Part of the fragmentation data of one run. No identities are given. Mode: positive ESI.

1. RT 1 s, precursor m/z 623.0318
623.032(100.0)
540.006(95.1)
477.988(39.3)
558.016(34.8)
393.971(25.5)
475.992(22.8)
455.987(22.8)
415.975(18.0)
413.978(16.5)
541.008(13.1)
331.956(11.1)
351.960(8.1)
289.945(7.5)
349.965(5.6)
457.984(5.1)
329.956(4.9)
559.011(4.9)
478.971(4.7)
291.936(4.7)
353.955(4.5)
125.991(4.5)
269.936(4.2)
287.945(4.2)
395.969(4.1)
309.945(4.0)
373.965(4.0)
290.928(3.9)
333.946(3.9)
476.998(3.8)
247.933(3.7)
245.935(3.5)
352.941(3.5)
274.928(3.4)
416.970(3.3)
354.944(3.3)

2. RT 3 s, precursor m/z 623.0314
623.031(100.0)
540.006(96.1)
477.989(46.2)
558.017(36.6)
475.992(22.8)
393.969(22.2)
455.986(18.1)
413.976(15.2)
415.969(12.8)
331.952(12.1)
541.007(11.9)
351.960(8.7)
289.939(6.1)
291.938(5.1)
333.949(5.1)
353.951(4.7)
290.928(4.7)
457.977(4.7)
559.018(4.6)
287.948(4.6)
311.946(4.6)
373.963(4.5)
479.000(4.4)
309.954(4.2)
274.932(4.1)
269.934(3.7)

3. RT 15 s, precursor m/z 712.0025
280.089(100.0)
226.952(81.6)
221.018(60.2)
242.923(52.2)
296.065(39.8)
232.900(19.8)
362.918(14.4)
104.108(14.3)
378.892(13.2)
236.992(12.2)
158.961(11.3)
281.091(11.3)
430.909(10.4)
446.884(10.2)
174.932(9.7)
258.907(7.7)
258.889(7.7)
198.974(7.4)
402.939(7.3)
105.106(6.8)
297.964(6.6)
281.992(5.9)
244.924(5.8)
514.867(5.6)
282.100(5.6)
295.998(5.1)
260.034(5.1)
298.061(4.9)
122.919(4.4)
216.918(4.4)
295.973(4.4)
348.089(4.4)
234.887(4.3)
260.899(4.2)
220.966(4.1)
259.981(4.1)

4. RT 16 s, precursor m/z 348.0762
221.017(100.0)
280.089(23.3)
104.106(12.4)
222.023(7.3)
198.974(5.9)
214.007(3.7)
281.090(2.0)

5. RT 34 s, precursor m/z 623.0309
540.005(100.0)
623.033(83.5)
477.988(44.6)
558.017(34.4)
475.995(27.5)
393.969(23.9)
455.986(18.8)
413.975(16.8)
331.952(12.7)
415.970(12.1)
541.014(9.8)
351.963(9.4)
289.944(7.5)
290.928(6.8)
125.990(6.0)
478.984(5.7)
291.938(5.7)
373.965(5.6)
353.962(5.5)
333.942(5.5)
457.983(5.4)
352.950(4.9)
204.975(4.6)
269.936(4.6)
395.961(4.5)
311.951(4.1)
287.948(4.1)
559.024(3.8)
245.938(3.7)
416.956(3.5)
354.939(3.5)
391.974(3.4)
539.855(3.4)
247.933(3.3)
168.005(3.3)
411.978(3.2)

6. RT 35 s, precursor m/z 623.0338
540.005(100.0)
623.033(83.7)
477.988(45.3)
558.021(30.2)
393.971(26.4)
475.992(24.9)
455.987(23.1)
415.973(14.7)
413.975(13.7)
351.958(13.2)
331.949(11.0)
541.006(10.7)
289.942(7.5)
457.975(5.3)
333.953(5.2)
395.967(5.1)
309.949(4.9)
291.936(4.8)
287.939(4.8)
329.958(4.5)
353.956(4.4)
269.936(4.3)
125.993(4.1)
290.929(4.1)
559.022(4.1)
373.970(4.0)
416.961(3.8)
478.988(3.8)
204.967(3.8)
411.978(3.7)
352.945(3.6)
292.924(3.2)
354.941(3.2)
274.928(3.1)
414.968(3.1)
311.942(3.1)

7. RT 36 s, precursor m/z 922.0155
922.008(100.0)
280.096(21.2)
104.107(13.3)
258.094(4.3)
221.014(4.0)
453.947(3.9)
539.013(3.5)

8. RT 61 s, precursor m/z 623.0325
540.005(100.0)
623.031(83.9)
477.990(40.8)
558.015(34.7)
475.994(21.3)
393.970(20.7)
455.986(17.0)
413.976(15.8)
541.008(12.9)
415.972(12.6)
331.953(11.8)
351.964(8.2)
289.941(7.7)
457.982(6.7)
353.952(6.4)
291.940(5.2)
478.987(5.0)
373.964(5.0)
287.947(4.5)
352.945(4.5)
329.956(4.3)
333.950(4.3)
391.978(4.2)
269.937(4.0)
559.026(3.9)
395.966(3.8)
245.938(3.8)
290.926(3.8)
416.958(3.6)
204.975(3.1)

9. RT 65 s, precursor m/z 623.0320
540.006(100.0)
623.031(94.7)
477.988(40.2)
558.017(37.3)
393.969(28.7)
455.989(20.1)
475.991(19.9)
413.977(16.0)
415.972(14.3)
331.954(13.5)
351.959(10.5)
541.008(9.6)
289.942(8.1)
457.987(6.9)
353.950(5.5)
290.931(5.2)
287.947(5.1)
391.968(4.8)
395.967(4.8)
352.946(4.5)
559.022(4.4)
478.986(4.3)
291.935(4.3)
333.951(4.3)
274.934(4.2)
292.924(4.2)
329.954(4.0)
204.973(4.0)
416.963(3.8)
125.990(3.8)
309.955(3.7)
371.968(3.7)
269.934(3.6)
411.983(3.5)
245.938(3.2)
311.945(3.2)

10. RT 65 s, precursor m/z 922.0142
922.016(100.0)
790.003(3.9)
789.969(3.0)
737.493(1.8)

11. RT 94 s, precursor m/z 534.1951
358.163(100.0)
534.193(80.6)
286.105(57.1)
304.117(39.2)
340.155(36.1)
240.106(32.9)
480.146(30.3)
360.171(25.0)
268.089(22.3)
341.160(21.4)
298.107(17.3)
270.105(16.2)
199.072(14.9)
300.119(13.8)
269.099(13.3)
113.022(12.0)
212.073(11.9)
359.143(11.7)
287.093(10.8)
477.168(10.8)
137.055(10.5)
233.058(10.5)
226.088(10.4)
476.153(10.3)
388.098(9.9)
228.107(9.8)
213.079(9.5)
375.093(9.4)
481.166(9.4)
312.114(9.1)
244.087(9.0)
250.097(8.9)
200.078(8.5)
271.075(8.2)
257.054(8.1)
481.138(8.0)

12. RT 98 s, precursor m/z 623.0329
540.006(100.0)
623.033(93.8)
477.989(39.5)
558.019(34.3)
475.992(24.1)
393.972(23.8)
455.986(22.4)
415.968(15.4)
413.974(14.0)
331.955(13.6)
541.009(12.7)
351.961(8.9)
289.943(7.0)
457.982(6.8)
478.990(5.8)
287.948(5.4)
353.956(5.2)
333.948(4.9)
291.937(4.8)
269.939(4.7)
125.992(4.7)
329.956(4.6)
395.971(4.5)
290.922(4.2)
352.940(4.1)
247.935(3.8)
559.012(3.8)
373.962(3.4)
311.946(3.4)
309.950(3.4)
349.962(3.3)

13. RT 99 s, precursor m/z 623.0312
540.006(100.0)
623.034(92.4)
477.989(39.1)
558.017(32.0)
393.970(23.6)
475.994(20.0)
455.987(18.0)
413.977(16.0)
415.971(14.8)
331.954(13.5)
541.009(10.6)
351.959(7.7)
457.983(6.5)
289.943(6.5)
287.949(6.3)
269.937(5.3)
478.981(5.3)
395.965(4.9)
125.991(4.7)
353.958(4.5)
290.929(4.5)
349.965(4.5)
291.938(4.3)
373.966(4.1)
333.951(4.0)
477.914(3.8)
329.953(3.8)
352.946(3.7)
311.946(3.5)

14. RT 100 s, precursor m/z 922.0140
922.024(100.0)
224.028(4.5)
789.985(4.5)
425.079(2.9)
789.941(2.7)
615.104(2.2)
371.362(2.0)

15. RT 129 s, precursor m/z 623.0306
540.007(100.0)
623.031(85.2)
477.990(41.4)
558.018(35.7)
455.989(26.6)
475.995(25.8)
393.972(20.8)
415.970(17.1)
413.974(14.8)
331.955(13.5)
541.010(13.3)
351.956(9.7)
289.943(8.6)
457.986(7.0)
353.955(5.8)
395.963(5.8)
290.928(5.7)
478.981(5.5)
373.967(5.3)
287.944(4.6)
329.954(4.4)
269.939(4.3)
602.026(4.2)
333.950(3.9)
352.949(3.8)
125.990(3.7)
204.975(3.7)
309.952(3.7)
349.962(3.7)
391.977(3.6)
274.933(3.5)
371.968(3.5)
414.969(3.5)
311.946(3.3)
416.965(3.3)
411.979(3.2)

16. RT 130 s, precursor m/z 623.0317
540.006(100.0)
623.032(90.9)
477.989(43.2)
558.017(30.0)
393.969(23.0)
475.992(21.8)
455.986(20.5)
415.972(16.3)
413.975(16.1)
541.009(12.9)
331.950(12.7)
457.980(7.4)
351.953(7.2)
289.940(6.9)
287.950(6.1)
373.960(5.8)
291.937(5.7)
333.951(5.7)
353.958(5.2)
290.927(5.0)
352.943(4.2)
395.967(4.0)
494.006(3.9)
349.967(3.9)
329.954(3.9)
391.977(3.8)
559.026(3.8)
478.990(3.7)
416.959(3.7)
269.938(3.3)

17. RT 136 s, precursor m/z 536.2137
536.207(100.0)
360.180(73.6)
361.179(20.4)
306.134(16.1)
482.157(15.3)
342.171(13.8)
288.120(11.4)
343.174(10.9)
324.155(9.2)
209.056(8.4)
270.108(7.9)
152.061(7.7)
218.087(7.4)
312.158(7.3)
302.138(6.9)
358.149(6.6)
217.090(6.5)
483.160(6.2)
271.114(6.0)
299.046(5.9)
273.120(5.7)
272.130(5.6)
159.011(5.6)
478.171(5.5)
203.075(5.4)
359.184(5.3)
143.050(5.1)
199.039(5.0)
360.115(5.0)
269.050(4.9)
420.084(4.9)
241.108(4.8)

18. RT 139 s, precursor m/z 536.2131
536.211(100.0)
360.183(74.9)
342.168(29.4)
288.121(27.3)
270.111(20.2)
306.136(19.8)
361.176(19.4)
482.167(18.6)
483.167(15.8)
518.185(12.6)
360.095(11.1)
302.122(10.6)
343.180(10.4)
201.090(8.7)
175.065(7.9)
519.210(7.7)
148.078(7.6)
307.129(7.4)
358.160(7.4)
286.102(7.2)
242.098(7.1)
195.076(7.1)
215.070(7.1)
324.181(6.2)
159.052(6.1)
95.090(5.9)
273.110(5.8)
344.167(5.7)
295.033(5.6)
465.092(5.6)
210.062(5.5)
204.061(5.4)
256.914(5.4)
113.023(5.3)
135.003(5.3)
229.084(5.3)

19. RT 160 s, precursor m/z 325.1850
194.117(100.0)
182.092(60.0)
132.076(38.8)
166.121(15.0)
195.119(12.6)
138.128(12.2)
136.087(10.1)
152.109(7.2)
124.111(6.2)
325.184(5.8)
183.093(4.3)
138.106(2.8)
167.126(2.7)
133.078(2.5)
261.169(2.1)
263.184(2.1)

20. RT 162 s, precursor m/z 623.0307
540.007(100.0)
623.033(98.3)
477.989(37.1)
558.018(33.2)
393.970(24.0)
475.995(23.1)
455.982(18.4)
415.972(14.0)
541.010(13.3)
413.976(13.0)
331.954(12.2)
351.960(10.7)
289.942(7.8)
457.984(7.5)
395.964(5.8)
353.952(5.8)
291.939(4.7)
287.945(4.7)
125.991(4.7)
411.982(4.5)
352.940(4.4)
559.011(4.0)
333.944(3.8)
373.967(3.8)
311.951(3.7)
269.937(3.5)

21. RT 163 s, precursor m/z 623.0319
540.004(100.0)
623.032(82.8)
477.985(40.9)
558.016(35.5)
475.994(24.7)
393.970(22.1)
455.986(19.0)
413.977(15.4)
415.972(13.1)
541.007(12.7)
331.951(12.5)
351.962(9.3)
457.984(7.0)
289.941(6.5)
395.964(6.3)
478.987(5.2)
329.960(5.1)
269.932(4.9)
559.020(4.9)
290.929(4.6)
373.963(4.3)
125.992(4.0)
309.949(4.0)
353.954(3.9)
411.983(3.8)
291.935(3.8)
333.946(3.8)
287.944(3.7)
311.947(3.4)
349.962(3.4)
539.838(3.2)
204.974(3.2)
354.937(3.1)
416.954(3.1)

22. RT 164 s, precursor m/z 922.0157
922.013(100.0)
301.070(25.5)
303.048(7.2)
453.954(3.3)
729.074(2.7)
677.966(2.7)
789.984(2.6)
175.106(2.5)
302.079(2.4)
546.485(2.4)
647.169(2.2)

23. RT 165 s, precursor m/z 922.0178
922.013(100.0)
301.068(18.1)
301.025(5.3)
302.075(4.3)
789.983(3.2)
791.995(2.4)
779.009(2.3)
677.954(2.2)
399.050(2.0)
557.043(2.0)
475.047(1.9)

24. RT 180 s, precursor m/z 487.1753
487.172(100.0)
429.168(48.4)
430.177(15.4)
430.100(3.4)
277.091(3.1)
311.080(3.1)
226.100(2.8)
396.166(2.6)
267.088(2.5)
327.129(2.5)
385.160(2.4)
443.181(2.3)
430.038(2.2)
145.099(2.2)
105.074(2.1)
180.008(2.1)
350.094(2.1)
319.102(2.0)
318.067(2.0)
214.074(2.0)
280.159(1.9)
104.111(1.9)
209.065(1.9)
341.142(1.9)
207.045(1.8)
215.071(1.8)
427.141(1.8)
184.110(1.8)
297.092(1.8)
111.089(1.8)
174.067(1.8)
155.036(1.8)
291.164(1.7)
133.045(1.7)
143.074(1.7)

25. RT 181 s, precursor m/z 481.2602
481.261(100.0)
423.151(5.6)
335.132(3.0)
251.076(2.9)
221.067(2.8)
265.094(2.4)
195.055(1.9)
207.054(1.5)
163.033(1.4)
269.178(1.4)
214.089(1.4)
379.145(1.4)
277.095(1.3)
437.176(1.2)
239.073(1.1)
233.071(1.1)
424.137(1.1)
321.105(1.1)
359.096(1.1)
114.066(1.1)
389.125(1.0)
253.042(1.0)
321.134(1.0)
236.024(1.0)
235.074(0.9)
260.106(0.9)
205.061(0.9)
336.095(0.9)
170.118(0.9)
207.030(0.9)
223.079(0.8)
161.040(0.8)
231.008(0.8)
141.016(0.8)
157.046(0.8)
178.091(0.8)

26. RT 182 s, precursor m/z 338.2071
181.097(100.0)
163.084(52.1)
182.089(16.7)
164.094(8.5)
164.071(7.2)
136.080(6.0)
126.096(5.3)
188.075(4.8)
146.051(4.3)
135.076(4.2)
183.092(4.1)
156.027(4.0)
153.046(4.0)
201.075(4.0)
98.975(3.8)
180.071(3.6)
190.071(3.6)
199.099(3.6)
192.087(3.5)
336.073(3.5)

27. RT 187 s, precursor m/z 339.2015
182.092(100.0)
136.086(17.2)
183.096(10.2)
307.171(5.4)
263.190(3.2)
261.174(2.7)
163.084(2.5)
137.097(2.5)
164.085(2.4)
181.088(2.4)
138.104(2.4)
264.199(2.0)

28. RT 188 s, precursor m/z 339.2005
182.092(100.0)
183.094(12.0)
136.086(11.5)
123.084(6.0)
307.182(5.5)
149.094(4.8)
135.094(4.1)
307.153(4.1)
185.078(4.0)
181.086(3.7)
138.092(3.7)
163.076(3.4)
182.045(3.4)
224.154(3.3)
124.077(3.3)
263.150(3.2)
214.081(3.2)
263.182(3.2)
109.108(3.0)
110.062(3.0)
164.068(3.0)
214.116(3.0)
296.081(3.0)
235.108(2.8)
259.000(2.8)
181.794(2.7)
114.046(2.6)
193.115(2.6)

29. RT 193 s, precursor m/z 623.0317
540.006(100.0)
623.031(95.2)
477.990(43.1)
558.019(31.3)
393.971(25.5)
475.994(24.4)
455.989(21.4)
413.974(15.4)
415.971(13.5)
331.954(13.2)
541.011(11.8)
351.959(7.8)
457.979(6.5)
290.927(5.7)
478.983(5.6)
269.935(5.2)
329.956(5.0)
289.944(5.0)
353.960(4.5)
352.947(4.5)
291.940(4.4)
287.946(4.4)
494.005(4.3)
559.026(3.9)
333.949(3.9)
395.964(3.9)
391.973(3.8)
371.968(3.5)

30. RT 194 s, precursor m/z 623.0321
540.006(100.0)
623.034(88.8)
477.989(38.2)
558.016(35.5)
393.970(20.8)
455.987(20.7)
475.994(20.5)
415.971(17.2)
413.978(15.1)
541.010(12.3)
331.954(11.4)
289.944(9.1)
457.986(7.0)
351.956(6.7)
353.956(5.8)
287.947(5.0)
333.947(4.9)
395.966(4.8)
329.957(4.6)
559.029(4.6)
478.976(4.6)
373.963(4.2)
311.946(4.1)
391.972(4.1)
291.938(3.6)
290.928(3.4)
269.932(3.4)
494.003(3.3)
292.930(3.3)
352.940(3.1)
309.948(3.1)

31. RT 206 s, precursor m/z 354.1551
180.064(100.0)
103.041(95.3)
354.160(49.4)
198.073(39.2)
152.075(36.5)
212.088(30.7)
121.088(29.2)
227.082(27.8)
126.097(26.0)
180.035(25.4)
338.236(25.1)
304.104(24.9)
227.126(24.3)
352.245(24.3)
286.125(22.8)
261.045(22.2)
194.080(21.9)
154.083(21.1)
345.109(21.1)
146.053(20.8)
169.062(20.8)
243.049(20.8)
189.067(20.5)
195.131(20.5)
168.079(20.2)
206.144(20.2)
163.095(19.9)
165.047(19.9)
168.057(19.6)
253.108(19.6)

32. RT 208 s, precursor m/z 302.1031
114.067(100.0)
255.105(26.3)
227.118(21.2)
256.100(18.7)
115.070(14.9)
213.097(13.9)
199.124(13.5)
210.096(12.5)
227.077(12.5)
243.079(11.6)
200.104(10.7)
257.130(9.5)
228.099(8.9)
212.077(8.7)
200.086(8.3)
240.093(8.1)
250.158(7.7)
214.087(7.2)
185.091(6.5)
225.075(6.2)
241.093(6.2)
258.123(6.2)
168.075(6.0)
201.108(5.7)
216.143(5.7)
147.113(5.6)
179.106(5.6)
144.102(5.4)
199.079(5.4)
242.082(5.2)
162.058(5.1)
159.056(5.0)
182.078(5.0)
120.040(5.0)
201.080(4.8)
215.076(4.8)

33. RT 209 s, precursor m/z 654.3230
172.071(100.0)
170.056(88.3)
447.236(37.2)
253.195(32.3)
271.207(30.7)
654.327(10.5)
448.239(9.7)
173.077(7.8)
460.278(7.1)
171.058(7.0)
289.211(6.3)
478.291(6.3)
254.199(5.8)
251.174(4.4)
126.065(4.0)
272.202(3.9)
461.290(3.8)
465.241(3.7)
170.013(3.1)
458.261(2.9)
424.250(2.7)
652.311(2.5)
449.224(2.4)
440.251(2.4)
442.279(2.4)

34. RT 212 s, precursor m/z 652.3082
170.056(100.0)
172.071(72.5)
456.247(30.9)
269.189(14.9)
267.179(11.3)
458.260(11.3)
476.272(10.9)
652.314(9.7)
438.233(8.5)
173.076(8.2)
440.250(8.0)
457.251(7.6)
171.058(6.5)
459.265(4.1)
147.116(3.4)
251.179(3.3)
477.272(3.1)
270.193(2.9)
268.170(2.9)
474.249(2.7)
439.237(2.5)
124.049(2.4)
126.066(2.4)
269.143(2.2)
441.253(2.1)
182.079(2.1)

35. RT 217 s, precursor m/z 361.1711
204.064(100.0)
361.172(70.3)
205.061(17.6)
255.072(10.4)
148.075(8.0)
241.095(6.6)
225.081(6.1)
162.085(5.9)
206.044(5.7)
255.105(5.6)
95.081(5.5)
107.088(4.9)
226.130(4.8)
346.072(4.8)
180.041(4.8)
204.008(4.6)
257.130(4.4)
334.107(4.3)
105.068(4.2)
135.118(4.2)
153.121(4.2)
284.190(4.2)
134.107(4.1)
187.071(4.1)
217.128(4.1)
171.079(4.0)
256.073(4.0)
189.029(3.9)
225.104(3.9)
248.096(3.9)

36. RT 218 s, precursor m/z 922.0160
922.019(100.0)
395.152(13.1)
746.406(5.3)
182.080(5.1)
745.394(4.7)
383.153(4.4)
391.241(3.8)
746.372(3.5)
517.187(3.5)
361.140(3.5)
377.132(3.3)
260.090(3.1)
395.102(3.1)
101.019(2.9)
574.211(2.9)
745.312(2.8)
421.136(2.7)
584.236(2.7)
311.091(2.7)
479.320(2.7)
159.039(2.6)
358.141(2.6)
119.041(2.6)
163.106(2.6)

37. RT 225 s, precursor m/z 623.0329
540.005(100.0)
623.032(97.6)
477.990(39.6)
558.018(33.5)
393.971(21.6)
475.990(20.2)
455.991(18.6)
415.971(14.5)
413.977(13.9)
331.954(10.7)
541.007(10.1)
351.962(8.7)
457.986(6.9)
289.941(6.6)
353.954(6.0)
478.981(5.7)
287.948(5.3)
333.950(4.8)
559.018(4.7)
269.937(4.4)
290.926(4.1)
247.933(4.0)
311.948(3.9)
373.961(3.7)
291.936(3.7)
204.976(3.7)
476.992(3.5)
329.957(3.5)
349.965(3.5)
395.971(3.3)

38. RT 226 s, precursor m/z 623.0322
623.033(100.0)
540.005(96.3)
477.989(37.3)
558.016(29.9)
393.970(21.9)
455.988(19.2)
475.996(17.8)
413.976(12.9)
541.007(12.7)
331.954(11.7)
415.973(11.4)
289.943(9.6)
351.961(8.0)
478.982(6.0)
287.949(4.7)
329.956(4.6)
353.953(4.4)
559.023(4.2)
395.966(4.1)
333.955(3.8)
373.963(3.7)
457.981(3.6)
204.973(3.5)
311.946(3.5)

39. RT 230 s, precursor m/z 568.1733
165.071(100.0)
123.024(19.4)
184.074(11.4)
166.075(10.8)
568.178(5.5)
104.108(2.9)
523.188(2.7)
392.144(2.0)

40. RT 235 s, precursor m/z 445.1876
269.188(100.0)
209.131(56.7)
293.190(49.8)
267.172(44.6)
185.131(41.9)
311.198(30.3)
147.117(29.7)
145.101(29.5)
211.152(28.8)
253.154(27.3)
183.116(26.0)
270.192(21.9)
173.096(21.8)
268.181(20.5)
147.080(20.3)
171.117(19.5)
169.101(19.5)
195.117(18.8)
131.082(18.8)
287.204(16.8)
223.147(16.7)
121.068(16.4)
135.080(16.4)
135.115(15.7)
251.180(15.6)
159.115(15.5)
225.159(15.3)
329.207(15.3)
199.146(14.8)
243.173(14.0)
149.099(13.8)
157.101(13.7)
143.087(13.6)
107.087(13.4)
285.186(13.0)
181.101(12.9)

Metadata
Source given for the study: animalia
MS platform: maXis
Preparation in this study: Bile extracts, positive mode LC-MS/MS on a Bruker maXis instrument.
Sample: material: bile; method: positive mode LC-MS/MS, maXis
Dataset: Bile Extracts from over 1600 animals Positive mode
